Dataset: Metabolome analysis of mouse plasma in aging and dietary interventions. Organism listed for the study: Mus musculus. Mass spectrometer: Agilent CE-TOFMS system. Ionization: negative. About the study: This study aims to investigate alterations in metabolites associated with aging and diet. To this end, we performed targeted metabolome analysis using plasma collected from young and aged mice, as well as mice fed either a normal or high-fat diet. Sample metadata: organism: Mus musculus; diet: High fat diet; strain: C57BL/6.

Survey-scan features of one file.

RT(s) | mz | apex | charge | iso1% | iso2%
1284 | 59.891 | 8.1e3 | - | - | -
1285 | 120.811 | 2.8e3 | - | - | -
1285 | 77.023 | 1.9e3 | - | - | -
1285 | 118.679 | 1.7e3 | - | - | -
1285 | 61.660 | 1.5e3 | - | - | -
1286 | 121.612 | 1.7e3 | - | - | -
1286 | 120.243 | 5.6e3 | - | - | -
1286 | 121.541 | 1.7e3 | - | - | -
1287 | 121.227 | 2.4e3 | - | - | -
1287 | 118.211 | 2.0e3 | - | - | -
1288 | 92.191 | 4.8e3 | - | - | -
1288 | 60.614 | 3.5e3 | - | - | -
1288 | 61.409 | 1.9e3 | - | - | -
1289 | 92.162 | 5.7e3 | - | - | -
1289 | 120.358 | 4.4e3 | - | - | -
1289 | 121.278 | 2.0e3 | - | - | -
1290 | 77.993 | 4.1e3 | - | - | -
1290 | 60.700 | 3.1e3 | - | - | -
1290 | 118.154 | 1.9e3 | - | - | -
1290 | 119.561 | 1.5e4 | - | - | -
1290 | 92.133 | 1.1e4 | - | - | -
1290 | 92.403 | 2.7e3 | - | - | -
1290 | 118.451 | 1.9e3 | - | - | -
1291 | 120.805 | 2.6e3 | - | - | -
1291 | 118.971 | 1.6e3 | - | - | -
1291 | 62.066 | 1.4e3 | - | - | -
1292 | 59.819 | 9.4e3 | - | - | -
1292 | 60.130 | 8.6e3 | - | - | -
1292 | 118.883 | 1.5e3 | - | - | -
1293 | 58.830 | 4.0e3 | - | - | -
1294 | 61.272 | 2.0e3 | - | - | -
1296 | 123.990 | 1.8e3 | - | - | -
1296 | 92.582 | 1.6e3 | - | - | -
1296 | 120.715 | 3.0e3 | - | - | -
1297 | 120.274 | 5.5e3 | - | - | -
1297 | 92.369 | 2.8e3 | - | - | -
1298 | 60.184 | 6.7e3 | - | - | -
1298 | 194.984 | 3.4e3 | - | - | -
1298 | 58.537 | 2.9e3 | - | - | -
1298 | 60.845 | 2.7e3 | - | - | -
1298 | 121.400 | 1.9e3 | - | - | -
1298 | 118.566 | 1.7e3 | - | - | -
1299 | 118.413 | 1.8e3 | - | - | -
1300 | 61.090 | 3.0e3 | - | - | -
1300 | 60.809 | 2.8e3 | - | - | -
1300 | 118.603 | 1.8e3 | - | - | -
1300 | 144.991 | 2.8e3 | - | - | -
1301 | 58.678 | 3.9e3 | - | - | -
1302 | 58.772 | 4.1e3 | - | - | -
1302 | 77.993 | 3.5e3 | - | - | -
1302 | 61.218 | 2.4e3 | - | - | -
1302 | 61.145 | 2.3e3 | - | - | -
1302 | 61.195 | 2.3e3 | - | - | -
1302 | 121.689 | 1.5e3 | - | - | -
1303 | 60.093 | 9.9e3 | - | - | -
1303 | 59.950 | 7.4e3 | - | - | -
1303 | 60.207 | 6.2e3 | - | - | -
1303 | 92.269 | 3.8e3 | - | - | -
1303 | 61.400 | 2.0e3 | - | - | -
1303 | 61.655 | 1.5e3 | - | - | -
1304 | 77.997 | 4.2e3 | - | - | -
1304 | 92.481 | 2.0e3 | - | - | -
1304 | 121.317 | 2.0e3 | - | - | -
1304 | 92.538 | 1.7e3 | - | - | -
1304 | 106.021 | 1.7e3 | - | - | -
1305 | 60.401 | 4.6e3 | - | - | -
1306 | 60.818 | 2.7e3 | - | - | -
1306 | 92.191 | 4.9e3 | - | - | -
1306 | 144.996 | 2.5e3 | - | - | -
1306 | 61.163 | 2.4e3 | - | - | -
1306 | 92.677 | 1.4e3 | - | - | -
1307 | 58.870 | 4.3e3 | - | - | -
1308 | 59.946 | 7.4e3 | - | - | -
1308 | 60.166 | 7.0e3 | - | - | -
1308 | 194.989 | 2.9e3 | - | - | -
1308 | 61.313 | 2.1e3 | - | - | -
1309 | 60.646 | 3.2e3 | - | - | -
1309 | 61.582 | 1.6e3 | - | - | -
1310 | 118.527 | 1.8e3 | - | - | -
1310 | 123.990 | 1.8e3 | - | - | -
1310 | 94.992 | 1.8e3 | - | - | -
1311 | 60.773 | 2.8e3 | - | - | -
1312 | 121.304 | 2.1e3 | - | - | -
1312 | 682.030 | 1.4e3 | - | - | -
1312 | 61.870 | 1.4e3 | - | - | -
1313 | 120.511 | 3.8e3 | - | - | -
1314 | 118.864 | 1.6e3 | - | - | -
1314 | 92.314 | 3.4e3 | - | - | -
1315 | 60.093 | 9.6e3 | - | - | -
1315 | 121.144 | 2.7e3 | - | - | -
1316 | 61.578 | 1.7e3 | - | - | -
1316 | 61.209 | 2.3e3 | - | - | -
1316 | 92.448 | 2.3e3 | - | - | -
1316 | 89.024 | 1.5e3 | - | - | -
1317 | 124.035 | 1.5e3 | - | - | -
1318 | 120.281 | 5.0e3 | - | - | -
1318 | 92.292 | 3.5e3 | - | - | -
1318 | 92.191 | 4.7e3 | - | - | -
1318 | 60.505 | 4.0e3 | - | - | -
1318 | 58.580 | 3.3e3 | - | - | -
